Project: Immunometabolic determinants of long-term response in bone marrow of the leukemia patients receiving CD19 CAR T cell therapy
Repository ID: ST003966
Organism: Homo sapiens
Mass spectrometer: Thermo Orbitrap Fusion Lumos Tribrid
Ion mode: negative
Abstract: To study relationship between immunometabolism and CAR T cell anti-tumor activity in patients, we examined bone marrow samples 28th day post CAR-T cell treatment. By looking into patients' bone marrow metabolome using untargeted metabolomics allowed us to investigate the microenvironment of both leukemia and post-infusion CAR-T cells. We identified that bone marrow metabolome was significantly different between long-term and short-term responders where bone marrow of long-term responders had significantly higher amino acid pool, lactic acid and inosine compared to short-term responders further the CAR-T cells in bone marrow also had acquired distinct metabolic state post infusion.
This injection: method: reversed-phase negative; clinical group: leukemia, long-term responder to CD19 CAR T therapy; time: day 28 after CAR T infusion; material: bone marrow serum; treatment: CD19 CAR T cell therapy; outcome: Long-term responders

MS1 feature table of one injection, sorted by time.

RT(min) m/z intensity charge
11.02 197.0031 4.4e5 -
11.02 583.0019 4.4e5 -
11.02 395.0332 4.4e5 -
11.02 492.9933 4.3e5 -
11.02 427.0405 4.3e5 -
11.02 244.9848 4.3e5 -
11.02 263.0119 4.1e5 -
11.02 514.9961 4.0e5 -
11.02 521.0438 3.9e5 -
11.02 402.9842 3.8e5 -
11.02 516.9933 3.6e5 -
11.02 441.0368 3.6e5 -
11.03 395.3166 1.5e6 -
11.03 417.3014 1.4e6 -
11.03 493.3898 1.3e6 -
11.03 359.2076 1.3e6 -
11.03 287.1136 7.2e5 -
11.03 441.3589 7.1e5 -
11.03 259.0822 6.9e5 -
11.03 273.0978 6.8e5 -
11.03 325.1844 5.3e5 -
11.03 257.1031 5.2e5 -
11.03 329.1607 5.0e5 -
11.03 639.0286 4.8e5 -
11.03 389.0227 4.3e5 -
11.03 205.0092 4.3e5 -
11.03 369.1931 4.2e5 -
11.03 423.0278 4.2e5 -
11.03 388.9859 4.1e5 -
11.03 200.9979 3.4e5 -
11.04 553.4111 1.2e6 -
11.04 397.0299 8.2e5 -
11.04 429.0368 7.9e5 -
11.04 132.8678 7.7e5 -
11.04 218.9885 5.9e5 -
11.04 134.8652 5.8e5 -
11.04 509.0438 5.7e5 -
11.04 473.2821 5.5e5 -
11.04 282.9812 5.0e5 -
11.04 417.0367 4.9e5 -
11.04 343.1399 4.9e5 -
11.04 400.9871 4.8e5 -
11.04 551.0153 4.6e5 -
11.04 231.0055 4.5e5 -
11.04 591.0483 4.4e5 -
11.04 559.0027 4.1e5 -
11.04 537.0383 4.1e5 -
11.04 366.9831 4.1e5 -
11.04 449.0435 4.0e5 -
11.04 659.0357 3.9e5 -
11.04 571.0222 3.9e5 -
11.04 233.0041 3.7e5 -
11.04 503.0346 3.6e5 -
11.05 748.5700 3.5e5 -
11.07 497.3849 8.8e5 -
11.07 479.3743 8.2e5 -
11.08 215.0924 1.1e6 -
11.08 231.0874 6.7e5 -
11.08 445.3181 5.9e5 -
11.08 559.4729 5.4e5 -
11.08 481.3536 5.4e5 -
11.08 494.3933 4.4e5 -
11.08 485.3250 4.3e5 -
11.08 257.1395 3.9e5 -
11.09 469.3304 8.7e5 -
11.09 273.1343 8.5e5 -
11.09 243.0874 6.4e5 -
11.09 487.3418 6.0e5 -
11.09 539.3719 5.7e5 -
11.09 437.3639 5.7e5 -
11.09 229.1081 5.5e5 -
11.09 146.9233 4.0e5 -
11.09 545.0435 3.9e5 -
11.09 599.0150 3.4e5 -
11.10 724.4593 8.5e5 -
11.10 259.1186 5.3e5 -
11.11 471.3482 1.2e6 1
11.11 513.4156 1.1e6 -
11.11 157.0506 1.0e6 -
11.11 533.3843 1.0e6 -
11.11 409.3327 9.7e5 -
11.11 469.3899 9.3e5 -
11.11 495.4054 6.0e5 -
11.11 187.0612 5.8e5 -
11.11 159.0663 5.6e5 -
11.11 131.0350 5.4e5 -
11.12 439.3796 6.1e5 -
11.12 609.4739 4.2e5 -
11.12 531.0471 3.2e5 -
11.12 423.0276 2.9e5 -
11.14 557.0056 4.7e5 -
11.14 538.9967 3.9e5 -
11.14 402.9840 3.7e5 -
11.14 528.9930 3.4e5 -
11.15 403.3585 5.3e5 -
11.16 455.0340 3.1e5 -
11.17 397.3324 5.1e5 -
11.18 589.4477 9.0e5 -
11.18 381.3374 5.8e5 -
11.18 273.1343 4.0e5 -
11.18 503.0342 3.2e5 -
11.19 441.3590 7.4e5 -
11.20 605.0261 3.8e5 -
11.20 317.0231 3.3e5 -
11.21 286.9935 8.1e5 -
11.21 470.9895 4.3e5 -
11.21 515.0342 3.5e5 -
11.21 253.0102 3.4e5 -
11.22 130.9290 2.9e5 -
11.23 637.3422 6.7e5 -
11.25 417.0173 1.1e6 -
11.25 490.3607 7.1e5 -
11.25 571.0223 4.8e5 -
11.25 560.9991 3.9e5 -
11.25 421.0298 3.6e5 -
11.25 572.9990 3.2e5 -
11.26 561.4137 9.6e5 -
11.26 255.0260 5.1e5 -
11.26 366.9831 4.3e5 -
11.26 277.0100 4.0e5 -
11.26 344.9793 3.2e5 -
11.26 515.3742 9.8e5 -
11.26 293.0034 5.5e5 -
11.26 205.0092 5.1e5 -
11.26 571.0411 4.8e5 -
11.26 613.0131 4.1e5 -
11.26 449.0435 3.8e5 -
11.27 278.9875 6.3e5 -
11.27 266.9869 6.2e5 -
11.27 559.0028 4.7e5 -
11.27 265.0102 4.6e5 -
11.27 258.9814 4.4e5 -
11.27 128.9967 4.2e5 -
11.27 639.0286 3.8e5 -
11.27 482.9901 3.6e5 -
11.27 407.0335 3.4e5 -
11.28 351.0077 1.5e6 -
11.28 242.9875 4.6e5 -
11.28 200.9979 4.3e5 -
11.28 591.0281 3.8e5 -
11.29 387.0260 1.3e6 -
11.29 435.3484 1.2e6 -
11.29 282.9812 5.4e5 -
11.29 173.0030 4.1e5 -
11.30 323.0136 1.4e6 -
11.30 383.0139 1.4e6 -
11.30 307.0004 1.2e6 -
11.30 337.0293 8.1e5 -
11.30 298.9940 7.9e5 -
11.30 230.9881 5.9e5 -
11.30 197.0031 5.3e5 -
11.30 235.0000 5.3e5 -
11.30 307.0190 5.1e5 -
11.30 263.0120 4.7e5 -
11.30 409.3327 4.4e5 -
11.30 270.9813 4.3e5 -
11.31 547.0586 4.5e5 -
11.31 206.9884 4.3e5 -
11.32 513.4159 1.1e6 -
11.32 194.9883 4.5e5 -
11.32 116.9957 4.3e5 -
11.32 550.9959 4.0e5 -
11.33 403.0207 1.1e6 3
11.33 302.9880 8.3e5 -
11.33 223.0199 6.7e5 -
11.33 389.0226 4.7e5 -
11.33 557.0058 4.4e5 -
11.33 523.0404 4.3e5 -
11.33 404.9807 4.1e5 -
11.33 441.0367 3.7e5 -
11.34 439.3433 1.2e6 -
11.34 248.9022 9.6e5 -
11.34 449.0239 9.5e5 -
11.34 433.0484 6.9e5 -
11.34 192.9894 5.4e5 -
11.34 246.9815 5.3e5 -
11.34 245.0035 5.0e5 -
11.34 571.0025 4.7e5 -
11.34 319.0192 4.3e5 -
11.35 469.3302 7.9e5 -
11.35 651.0272 4.6e5 -
11.35 285.0163 4.3e5 -
11.35 157.0507 4.3e5 -
11.35 525.0560 4.1e5 -
11.35 317.0230 3.3e5 -
11.36 561.4140 1.4e6 -
11.36 441.0186 8.0e5 -
11.36 354.9831 7.7e5 -
11.36 641.0451 4.5e5 -
11.36 253.0102 4.0e5 -
11.37 399.0082 1.4e6 -
11.37 371.0141 1.4e6 -
11.37 385.0104 1.0e6 -
11.37 377.0044 9.6e5 -
11.37 413.0245 9.3e5 -
11.37 427.0210 8.8e5 -
11.37 483.0454 8.6e5 -
11.37 409.0119 8.6e5 -
11.37 457.0311 7.9e5 -
11.37 231.0874 7.4e5 -
11.37 515.0517 7.2e5 -
11.37 491.0339 7.1e5 -
11.37 130.9290 5.9e5 -
11.37 411.0271 5.9e5 -
11.37 159.0074 5.9e5 -
11.37 615.0459 5.8e5 -
11.37 463.0398 5.6e5 -
11.37 391.0204 5.3e5 -
11.37 423.0274 5.2e5 -
11.37 573.0575 5.1e5 -
11.37 229.1082 4.9e5 -
11.37 503.0345 4.7e5 -
11.37 233.0042 4.7e5 -
11.37 619.0431 4.7e5 -
11.37 526.9965 4.7e5 -
11.37 551.0156 4.6e5 -
11.37 443.0338 4.6e5 -
11.37 375.0265 4.4e5 -
11.37 414.9844 4.3e5 -
11.37 575.0535 3.8e5 -
11.38 387.0073 8.2e5 -
11.38 281.0026 7.8e5 -
11.38 142.9290 6.3e5 -
11.38 231.0056 5.5e5 -
11.38 615.0086 4.6e5 -
11.38 206.9884 4.5e5 -
11.38 164.9968 4.1e5 -
11.38 545.0437 3.9e5 -
11.39 273.0165 1.0e6 -
11.39 439.0209 6.5e5 -
11.39 257.0045 5.5e5 -
11.40 501.0361 1.2e6 -
11.40 379.0010 1.1e6 -
11.40 346.9946 9.2e5 -
11.40 435.0274 9.1e5 -
11.40 543.0467 7.7e5 -
11.40 559.0413 7.5e5 -
11.40 591.0282 5.6e5 -
11.40 639.0289 5.5e5 -
11.40 311.0135 4.9e5 -
11.41 419.0329 1.3e6 -
11.41 443.0153 1.2e6 -
11.41 451.0393 1.1e6 -
11.41 467.0144 1.1e6 -
11.41 527.0347 1.1e6 -
11.41 403.0017 1.0e6 -
11.41 393.0174 8.8e5 -
11.41 467.0340 7.7e5 -
11.41 461.0247 7.6e5 -
11.41 493.0310 6.6e5 -
11.41 273.0978 6.2e5 -
11.41 493.0496 5.4e5 -
11.41 583.0022 5.3e5 -
11.41 409.0302 5.1e5 -
11.41 591.0099 5.1e5 -
11.41 427.0404 4.9e5 -
11.41 482.9900 4.6e5 -
11.41 649.0327 4.5e5 -
11.41 134.8652 4.5e5 -
11.42 145.9236 1.5e6 -
11.42 447.0277 1.4e6 -
11.42 529.0307 1.3e6 -
11.42 463.0221 1.3e6 -
11.42 367.0017 1.2e6 -
11.42 479.0338 1.1e6 -
11.42 495.0281 1.1e6 -
11.42 397.0110 9.8e5 -
11.42 445.0312 9.5e5 -
11.42 459.0094 8.9e5 -
11.42 400.1480 8.5e5 -
11.42 507.0280 8.5e5 -
11.42 523.0223 8.4e5 -
11.42 429.0180 8.3e5 -
11.42 477.0375 8.0e5 -
11.42 539.0347 7.3e5 -
11.42 505.0319 7.1e5 -
11.42 509.0439 6.7e5 -
11.42 533.0249 5.9e5 -
11.42 331.0207 5.9e5 -
11.42 461.0435 5.8e5 -
11.42 499.0404 5.6e5 -
11.42 471.0277 5.5e5 -
11.42 571.0224 5.5e5 -
11.42 574.4558 5.4e5 -
11.42 575.0353 5.3e5 -
11.42 563.0340 5.3e5 -
11.42 659.0362 5.1e5 -
11.42 455.0344 5.1e5 -
11.42 605.0267 5.1e5 -
11.42 243.0873 4.6e5 -
11.42 389.0224 4.5e5 -
11.42 521.0439 4.1e5 -
11.43 565.4473 1.3e6 -
11.43 431.0153 1.3e6 -
11.43 133.9236 1.3e6 -
11.43 359.2075 1.0e6 -
11.43 499.2929 1.0e6 -
11.43 349.0110 9.7e5 -
11.43 425.0246 8.7e5 -
11.43 325.1844 8.4e5 -
11.43 555.0289 7.3e5 -
11.43 565.0491 7.1e5 -
11.43 259.0822 6.5e5 -
11.43 271.2277 6.5e5 -
11.43 299.0139 6.4e5 -
11.43 273.1342 6.1e5 -
11.43 466.3621 6.1e5 -
11.43 395.0333 6.0e5 -
11.43 599.0354 5.7e5 -
11.43 587.0359 5.7e5 -
11.43 489.0375 5.4e5 -
11.43 609.4739 5.3e5 -
11.43 553.0317 5.2e5 -
11.43 311.1688 4.9e5 -
11.43 453.3952 4.8e5 -
11.43 271.1186 4.7e5 -
11.43 621.0386 4.4e5 -
11.44 118.9269 1.3e6 -
11.44 521.4208 1.2e6 1
11.44 231.9317 1.1e6 -
11.44 113.9262 8.3e5 -
11.44 136.8917 7.8e5 -
11.44 287.1135 7.3e5 -
11.44 473.0250 7.2e5 -
11.44 363.0269 7.0e5 -
11.44 128.9285 6.5e5 -
11.44 571.0412 5.2e5 -
11.44 541.0508 5.1e5 -
11.44 102.9320 4.9e5 -
11.44 259.1185 4.4e5 -
11.44 459.0472 4.0e5 -
11.45 481.0301 7.7e5 -
11.45 509.3846 5.7e5 -
11.45 537.0384 4.9e5 -
11.45 591.0484 4.7e5 -
11.46 324.9919 1.1e6 -
11.46 301.0103 7.5e5 -
11.46 255.0062 5.7e5 -
11.46 154.9926 5.1e5 -
11.46 615.0461 5.1e5 -
11.46 375.0262 4.2e5 -
11.46 495.0456 4.0e5 -
11.46 221.0040 3.8e5 -
11.47 334.9950 1.1e6 -
11.47 336.9919 1.0e6 -
11.47 252.9907 6.7e5 -
11.47 431.0330 6.5e5 -
11.47 469.3900 6.4e5 -
11.47 202.9936 6.4e5 -
11.47 310.9945 6.0e5 -
11.47 131.0350 4.6e5 -
11.47 294.9826 4.3e5 -
11.48 259.0009 1.3e6 -
11.48 495.3458 6.0e5 -
11.48 205.0092 4.9e5 -
11.48 625.0499 4.5e5 -
11.49 415.0210 1.3e6 -
11.49 411.0085 1.0e6 -
11.49 191.0135 5.2e5 -
11.49 433.0301 4.8e5 -
11.49 494.9903 3.9e5 -
11.49 277.0100 3.9e5 -
11.50 291.0073 1.4e6 -
11.50 241.0104 1.3e6 -
11.50 308.9980 1.3e6 -
11.50 499.0209 1.0e6 -
11.50 209.0040 1.0e6 -
11.50 305.0231 8.7e5 -
11.50 317.0041 8.7e5 -
11.50 152.9969 7.5e5 -
11.50 541.0310 7.2e5 -
11.50 186.9988 6.2e5 -
11.50 245.0034 5.5e5 -
11.50 260.9967 5.5e5 -
11.50 547.0587 5.1e5 -
11.50 465.0549 5.0e5 -
11.50 190.9936 4.8e5 -
11.50 212.9977 4.7e5 -
11.50 159.0663 4.5e5 -
11.50 319.0193 4.2e5 -
11.50 693.0364 4.2e5 -
11.50 200.9979 4.0e5 -
11.51 363.0067 1.0e6 -
11.51 365.0044 1.0e6 -
11.51 450.3674 1.0e6 -
11.51 345.0157 7.8e5 -
11.51 127.0012 5.9e5 -
11.51 270.9813 4.5e5 -
11.51 236.9960 4.1e5 -
11.51 581.0446 4.0e5 -
11.51 285.0163 3.9e5 -
11.51 242.9876 3.7e5 -
11.51 142.9925 3.6e5 -
11.52 511.0401 8.4e5 -
11.52 188.9979 5.2e5 -
11.52 246.9815 5.1e5 -
11.52 574.4560 4.5e5 -
11.52 526.9967 4.3e5 -
11.52 128.9968 4.0e5 -
11.52 164.9968 3.9e5 -
